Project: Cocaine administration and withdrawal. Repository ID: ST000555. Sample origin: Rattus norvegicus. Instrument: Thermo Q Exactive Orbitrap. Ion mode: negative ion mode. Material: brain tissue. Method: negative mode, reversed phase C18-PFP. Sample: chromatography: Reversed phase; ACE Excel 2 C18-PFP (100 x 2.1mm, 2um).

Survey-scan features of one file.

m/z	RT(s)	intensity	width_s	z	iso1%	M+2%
824.1	119	5.9e3	2	-	-	-
680.3	119	3.0e4	3	1	45	-
194.0	119	2.5e4	2	1	14	-
477.3	119	1.3e4	2	1	35	-
728.2	119	6.3e3	3	-	-	-
775.3	119	5.4e3	3	-	-	-
592.2	120	2.3e4	3	1	27	-
251.1	120	1.2e4	2	1	17	-
528.2	120	5.5e3	3	-	-	-
590.2	120	2.4e4	3	1	58	-
402.1	120	1.0e4	2	1	30	-
725.2	120	8.4e3	2	1	37	-
199.1	120	6.4e3	5	-	-	-
319.2	120	5.9e3	4	-	-	-
651.5	120	5.9e3	4	1	33	-
569.4	121	7.7e3	1	-	-	-
475.2	121	6.2e3	3	-	-	-
496.3	121	5.9e3	4	-	-	-
178.1	121	1.1e4	2	-	-	-
416.1	122	3.4e4	2	1	25	-
438.2	122	6.3e3	3	-	-	-
179.1	122	1.1e4	2	-	-	-
810.2	122	8.9e3	2	1	52	-
135.0	122	7.2e3	3	-	-	-
331.2	122	6.7e3	3	1	22	-
406.2	122	6.6e3	2	-	-	-
690.1	122	6.3e3	8	1	26	-
471.1	122	5.5e3	2	-	-	-
754.1	123	3.4e4	2	1	44	14
411.1	123	2.0e4	2	1	28	10
692.0	123	1.7e4	2	1	33	-
257.4	123	1.4e4	3	-	-	-
493.9	123	1.1e4	2	1	15	-
776.2	123	7.9e3	3	-	-	-
430.2	123	7.6e3	2	1	34	-
622.1	123	5.8e3	3	1	45	-
425.2	123	5.6e3	2	1	25	-
540.2	123	2.0e4	2	1	42	21
728.6	123	1.6e4	3	-	-	-
616.1	123	1.5e4	2	-	-	-
930.1	123	1.3e4	3	1	54	29
934.9	123	6.2e3	5	-	-	-
337.2	123	5.4e3	2	-	-	-
182.0	124	1.5e4	2	-	-	-
315.2	124	1.5e4	1	1	20	-
485.3	124	8.2e3	3	1	47	-
129.0	124	7.1e3	3	-	-	-
138.1	124	6.1e3	4	-	-	-
502.1	124	1.8e4	1	1	25	-
549.1	124	1.6e4	2	1	46	-
261.1	124	6.1e3	2	-	-	-
740.2	124	6.1e3	3	1	38	-
420.3	124	6.1e3	2	-	-	-
702.2	124	5.6e3	3	1	73	-
395.2	125	2.8e4	2	-	-	-
455.3	125	1.6e4	2	1	21	-
221.1	125	1.3e4	2	-	-	-
201.2	125	8.2e3	2	-	-	-
723.1	125	7.1e3	3	-	-	-
267.2	125	6.5e3	3	-	-	-
446.3	125	6.2e3	2	-	-	-
484.3	125	5.3e3	3	-	-	-
584.0	125	1.2e4	2	-	-	-
514.3	125	9.4e3	4	-	-	-
348.0	125	8.9e3	3	-	-	-
722.2	125	7.2e3	2	-	-	-
434.1	125	6.8e3	2	-	-	-
773.1	125	6.0e3	3	-	-	-
863.9	126	2.0e4	2	1	56	-
236.1	126	2.0e4	3	1	22	-
376.7	126	2.0e4	2	-	-	-
675.2	126	1.8e4	2	1	64	-
537.1	126	1.5e4	2	1	31	-
866.0	126	1.1e4	3	1	43	-
164.1	126	1.0e4	3	-	-	-
677.3	126	9.8e3	3	1	34	-
424.1	126	8.1e3	3	-	-	-
363.1	126	2.3e4	2	1	17	-
260.2	126	1.8e4	3	-	-	-
399.1	126	1.2e4	2	-	-	-
886.1	126	5.3e3	2	-	-	-
212.0	127	3.7e4	2	1	17	11
539.1	127	1.2e4	2	-	-	-
614.8	127	6.7e3	2	-	-	-
544.9	127	2.9e4	2	1	32	11
288.2	127	2.1e4	3	1	15	-
576.2	127	2.1e4	2	1	33	21
569.0	127	1.7e4	3	-	-	-
845.0	127	1.1e4	3	1	46	-
617.2	127	7.8e3	3	1	49	-
705.2	127	7.4e3	1	-	-	-
810.8	127	1.1e4	3	-	-	-
682.2	127	1.0e4	3	-	-	-
378.3	127	9.2e3	3	-	-	-
875.9	128	3.0e4	3	1	43	23
392.1	128	2.5e4	2	-	-	-
735.0	128	2.0e4	2	1	40	-
737.5	128	1.6e4	3	1	30	-
372.1	128	1.3e4	2	-	-	-
810.2	128	1.0e4	4	-	-	-
598.1	128	9.5e3	3	-	-	-
943.2	128	8.8e3	3	-	-	-
834.1	128	8.1e3	3	-	-	-
587.2	128	7.7e3	4	-	-	-
744.0	128	7.2e3	3	-	-	-
883.9	128	6.8e3	2	-	-	-
994.8	128	6.8e3	3	-	-	-
599.0	128	6.7e3	3	-	-	-
589.3	128	6.2e3	3	1	61	-
745.1	128	6.0e3	2	-	-	-
946.8	128	5.6e3	2	-	-	-
800.9	128	5.5e3	2	-	-	-
807.6	128	5.3e3	3	-	-	-
795.9	128	3.5e4	2	1	44	-
727.0	128	2.7e4	2	1	46	-
772.8	128	2.5e4	2	1	42	-
774.7	128	8.3e3	2	-	-	-
753.9	128	7.4e3	2	1	67	-
394.1	128	7.1e3	2	-	-	-
972.6	128	7.0e3	3	-	-	-
153.1	128	6.6e3	2	-	-	-
603.9	129	2.3e4	2	1	32	-
649.4	129	2.0e4	3	-	-	-
794.9	129	1.8e4	2	-	-	-
454.1	129	1.7e4	2	-	-	-
529.3	129	1.0e4	3	1	40	-
982.0	129	9.0e3	4	1	34	-
455.2	129	8.6e3	4	-	-	-
726.3	129	8.5e3	4	-	-	-
606.1	129	8.0e3	3	1	44	-
757.4	129	7.4e3	4	1	77	-
761.1	129	7.0e3	2	-	-	-
811.9	129	6.6e3	2	1	41	-
625.1	129	6.3e3	3	-	-	-
952.8	129	6.2e3	3	-	-	-
668.3	129	5.9e3	2	-	-	-
730.1	129	5.7e3	4	-	-	-
559.1	129	5.6e3	6	-	-	-
398.2	129	5.4e3	4	-	-	-
296.2	129	5.2e3	2	-	-	-
439.2	129	3.3e4	2	1	44	-
275.2	129	1.6e4	2	-	-	-
650.5	129	1.5e4	1	-	-	-
438.3	129	1.4e4	2	-	-	-
720.5	129	8.9e3	3	-	-	-
315.2	129	8.0e3	4	-	-	-
670.2	129	7.9e3	4	-	-	-
588.2	129	7.6e3	2	-	-	-
669.2	129	6.5e3	3	-	-	-
627.1	129	6.3e3	2	-	-	-
822.1	129	5.8e3	3	-	-	-
662.1	129	5.6e3	2	-	-	-
283.2	129	5.5e3	3	-	-	-
953.5	129	5.3e3	5	-	-	-
393.2	129	5.3e3	3	-	-	-
793.1	129	5.2e3	6	-	-	-
731.4	129	3.3e4	2	1	46	-
643.3	129	2.8e4	2	1	60	-
434.4	129	2.5e4	2	1	42	-
253.1	129	2.0e4	2	-	-	-
548.1	129	1.8e4	2	-	-	-
316.1	129	1.6e4	3	-	-	-
642.4	129	1.2e4	3	-	-	-
206.1	129	1.2e4	2	-	-	-
880.2	129	1.1e4	2	-	-	-
889.2	129	1.0e4	3	-	-	-
855.4	129	9.4e3	3	-	-	-
877.7	129	8.6e3	3	-	-	-
850.1	129	8.4e3	2	-	-	-
953.8	129	7.2e3	4	-	-	-
370.1	129	7.2e3	4	-	-	-
496.2	129	6.6e3	2	-	-	-
317.2	129	6.4e3	3	-	-	-
670.9	129	6.3e3	4	-	-	-
335.2	129	6.2e3	3	-	-	-
299.2	129	5.6e3	2	-	-	-
658.2	129	5.2e3	6	-	-	-
473.1	130	2.8e4	3	1	42	27
638.3	130	2.8e4	2	1	60	-
863.9	130	2.3e4	3	1	49	-
844.1	130	2.1e4	2	-	-	-
705.8	130	1.6e4	2	1	70	-
637.3	130	1.6e4	2	-	-	-
314.2	130	1.4e4	3	-	-	-
856.4	130	1.3e4	2	-	-	-
882.3	130	1.1e4	3	-	-	-
680.2	130	8.7e3	3	-	-	-
886.2	130	6.9e3	2	-	-	-
699.0	130	6.4e3	5	-	-	-
790.6	130	6.2e3	2	-	-	-
528.3	130	6.1e3	3	-	-	-
353.2	130	5.8e3	4	-	-	-
325.2	130	5.8e3	4	-	-	-
857.0	130	5.6e3	5	-	-	-
433.3	130	5.6e3	3	-	-	-
802.0	130	5.2e3	3	-	-	-
374.1	130	1.1e4	2	-	-	-
527.1	130	9.8e3	2	-	-	-
866.1	130	9.7e3	4	-	-	-
867.8	130	9.7e3	4	1	50	-
884.4	130	8.4e3	2	1	79	-
485.3	130	8.3e3	3	-	-	-
733.0	130	8.0e3	3	-	-	-
116.1	130	8.0e3	2	-	-	-
302.2	130	7.2e3	3	-	-	-
383.9	130	7.0e3	2	-	-	-
172.2	130	6.8e3	2	-	-	-
535.2	130	6.6e3	2	1	46	-
312.2	130	6.5e3	3	-	-	-
597.2	130	6.4e3	5	-	-	-
918.4	130	6.3e3	3	-	-	-
701.1	130	5.9e3	2	-	-	-
371.2	130	5.9e3	6	-	-	-
775.1	130	5.7e3	4	-	-	-
376.2	130	5.5e3	2	-	-	-
673.2	130	5.4e3	3	-	-	-
551.3	131	2.4e4	2	1	43	-
630.7	131	2.3e4	2	-	-	-
859.3	131	2.0e4	2	1	65	-
350.2	131	1.8e4	2	1	15	-
827.5	131	1.8e4	2	1	34	-
783.2	131	1.6e4	2	-	-	-
301.1	131	1.6e4	2	-	-	-
858.5	131	1.4e4	2	-	-	-
349.2	131	1.3e4	3	-	-	-
330.1	131	1.2e4	2	1	24	24
655.2	131	1.1e4	3	1	51	-
651.2	131	1.1e4	2	-	-	-
650.1	131	1.0e4	2	-	-	-
339.3	131	9.4e3	3	-	-	-
502.0	131	8.8e3	2	-	-	-
875.3	131	7.7e3	2	1	59	-
467.3	131	7.5e3	3	-	-	-
281.3	131	7.4e3	2	-	-	-
769.2	131	7.1e3	3	-	-	-
904.3	131	7.1e3	3	-	-	-
524.2	131	5.9e3	4	-	-	-
595.2	131	5.7e3	3	-	-	-
771.0	131	5.4e3	8	-	-	-
581.2	131	5.3e3	3	-	-	-
518.3	131	3.0e4	2	1	39	30
445.2	131	1.9e4	3	1	23	-
505.0	131	1.6e4	2	-	-	-
582.1	131	1.1e4	2	-	-	-
974.0	131	1.0e4	3	-	-	-
905.1	131	9.9e3	2	-	-	-
324.2	131	8.7e3	2	-	-	-
794.1	131	8.5e3	3	-	-	-
912.3	131	7.6e3	4	-	-	-
746.0	131	6.5e3	4	-	-	-
923.0	131	5.3e3	3	-	-	-
754.1	131	5.3e3	2	-	-	-
420.3	132	1.4e4	3	1	35	-
926.4	132	1.1e4	2	1	51	-
458.1	132	1.1e4	3	1	36	-
463.2	132	8.0e3	4	-	-	-
265.2	132	7.0e3	2	-	-	-
710.2	132	6.7e3	5	-	-	-
741.2	132	5.7e3	5	-	-	-
694.2	132	5.5e3	2	-	-	-
830.2	132	1.3e4	3	-	-	-
288.2	132	1.1e4	2	-	-	-
854.2	132	7.8e3	4	1	76	-
276.1	132	7.5e3	3	-	-	-
829.9	133	2.1e4	2	-	-	-
654.0	133	1.7e4	2	-	-	-
297.2	133	1.4e4	2	-	-	-
735.2	133	1.4e4	2	1	75	-
378.2	133	1.1e4	3	-	-	-
737.2	133	9.6e3	2	-	-	-
454.1	133	9.3e3	2	-	-	-
584.2	133	8.7e3	2	1	54	-
720.1	133	5.6e3	5	-	-	-
461.2	134	1.1e4	2	1	39	-
772.4	134	1.0e4	2	-	-	-
719.1	134	6.5e3	4	-	-	-
833.0	134	5.4e3	3	1	51	-
373.1	135	2.4e4	2	-	-	-
358.2	135	2.2e4	3	1	24	10
414.2	135	1.1e4	3	-	-	-
716.9	135	1.0e4	2	-	-	-
607.3	135	7.7e3	3	-	-	-
941.2	135	7.6e3	4	-	-	-
973.5	135	7.4e3	2	-	-	-
380.2	135	7.3e3	2	1	26	-
608.0	135	2.7e4	2	1	39	9
367.1	135	1.5e4	2	-	-	-
500.1	135	1.4e4	2	1	35	-
767.4	135	8.3e3	2	1	32	-
455.1	136	2.1e4	2	1	17	12
782.6	136	1.4e4	3	1	26	-
271.1	136	1.1e4	2	-	-	-
172.1	136	1.1e4	2	-	-	-
521.2	136	9.2e3	2	-	-	-
641.1	136	5.5e3	2	-	-	-
751.2	136	5.4e3	4	-	-	-
282.2	136	2.0e4	2	-	-	-
192.1	136	1.5e4	3	-	-	-
352.2	136	7.8e3	3	-	-	-
411.2	136	6.9e3	3	-	-	-
592.2	136	6.2e3	3	1	50	-
900.0	136	5.2e3	4	1	62	-
784.2	137	2.8e4	2	1	35	19
450.3	137	2.4e4	4	1	26	11
600.2	137	5.4e3	3	-	-	-
423.2	137	3.4e4	2	1	19	16
396.2	137	1.5e4	3	-	-	-
165.1	137	8.5e3	3	-	-	-
332.1	137	6.5e3	2	-	-	-
808.4	137	5.3e3	3	1	65	-
516.2	137	5.3e3	2	1	54	-
397.2	138	2.4e4	2	-	-	-
806.2	138	9.4e3	2	1	62	-
188.1	138	8.9e3	2	-	-	-
384.2	138	8.2e3	2	-	-	-
216.1	138	7.0e3	3	-	-	-
413.2	138	6.2e3	3	-	-	-
344.2	138	5.3e3	2	-	-	-
862.4	138	1.6e4	3	1	49	-
550.4	138	1.6e4	2	-	-	-
837.7	138	8.5e3	1	1	40	-
795.2	138	7.1e3	7	1	69	-
511.1	138	6.5e3	2	-	-	-
417.3	138	6.4e3	2	-	-	-
818.2	138	6.3e3	5	-	-	-
190.1	138	5.2e3	3	-	-	-
299.0	139	1.1e4	2	1	29	-
658.1	139	1.1e4	2	1	46	30
253.2	139	8.1e3	4	-	-	-
831.2	139	7.0e3	5	-	-	-
827.8	139	6.9e3	4	1	49	-
720.4	139	6.8e3	3	-	-	-
929.8	139	5.6e3	2	-	-	-
679.6	139	5.3e3	4	-	-	-
358.1	139	1.6e4	2	-	-	-
233.1	139	1.5e4	2	1	27	-
543.7	139	8.9e3	2	-	-	-
717.2	139	8.4e3	4	-	-	-
398.2	139	8.2e3	4	-	-	-
376.2	139	7.0e3	2	1	26	-
906.6	139	6.8e3	3	1	49	-
657.4	139	6.3e3	4	1	46	-
739.0	139	6.0e3	4	1	45	-
258.1	140	2.7e4	2	1	18	-
265.2	140	9.0e3	2	-	-	-
847.1	140	6.6e3	4	1	75	-
694.2	140	7.6e3	3	1	33	-
244.1	140	6.7e3	4	-	-	-
388.1	140	6.3e3	2	-	-	-
393.3	140	6.0e3	2	-	-	-
715.3	140	5.7e3	3	1	56	-
149.0	140	5.1e3	5	-	-	-
477.2	141	8.4e3	2	-	-	-
832.1	141	5.8e3	9	-	-	-
122.1	141	3.4e4	2	1	13	-
971.7	141	8.6e3	3	1	77	-
666.2	141	7.4e3	2	-	-	-
892.4	141	5.6e3	4	1	76	-
248.0	142	2.1e4	2	-	-	-
950.6	142	8.0e3	3	-	-	-
204.1	142	7.4e3	2	-	-	-
330.3	142	1.1e4	2	1	23	-
310.1	142	8.8e3	2	-	-	-
272.1	142	7.1e3	2	-	-	-
394.1	142	6.1e3	3	-	-	-
813.2	142	5.2e3	7	-	-	-
389.1	143	3.2e4	2	1	17	13
326.1	143	1.3e4	4	-	-	-
468.2	143	6.6e3	2	-	-	-
178.1	143	5.8e3	2	-	-	-
794.1	143	5.5e3	3	-	-	-
222.1	143	5.4e3	2	-	-	-
765.5	143	2.1e4	2	1	73	19
383.2	143	8.9e3	2	-	-	-
920.2	143	5.4e3	8	-	-	-
354.1	144	2.8e4	2	1	19	-
801.6	144	2.7e4	3	-	-	-
458.2	144	1.2e4	2	1	40	-
466.2	144	9.9e3	2	1	32	-
572.2	144	8.0e3	4	-	-	-
812.4	144	7.4e3	2	-	-	-
648.2	144	7.4e3	2	-	-	-
328.2	144	5.5e3	3	-	-	-
463.3	145	1.3e4	2	1	34	-
370.2	145	1.1e4	2	1	23	-
861.8	145	7.8e3	5	-	-	-
729.2	145	7.6e3	2	-	-	-
873.1	145	6.1e3	5	1	82	-
284.2	145	5.4e3	2	-	-	-
260.1	145	2.2e4	2	-	-	-
165.0	146	9.6e3	3	-	-	-
327.1	146	9.4e3	2	-	-	-
649.1	146	7.0e3	2	-	-	-
314.2	146	5.9e3	2	-	-	-
207.1	146	9.9e3	2	-	-	-
580.2	146	6.5e3	3	1	46	-
831.4	146	6.1e3	3	-	-	-
288.2	146	5.8e3	3	-	-	-
920.8	146	5.6e3	5	1	83	-
947.0	146	5.5e3	6	-	-	-
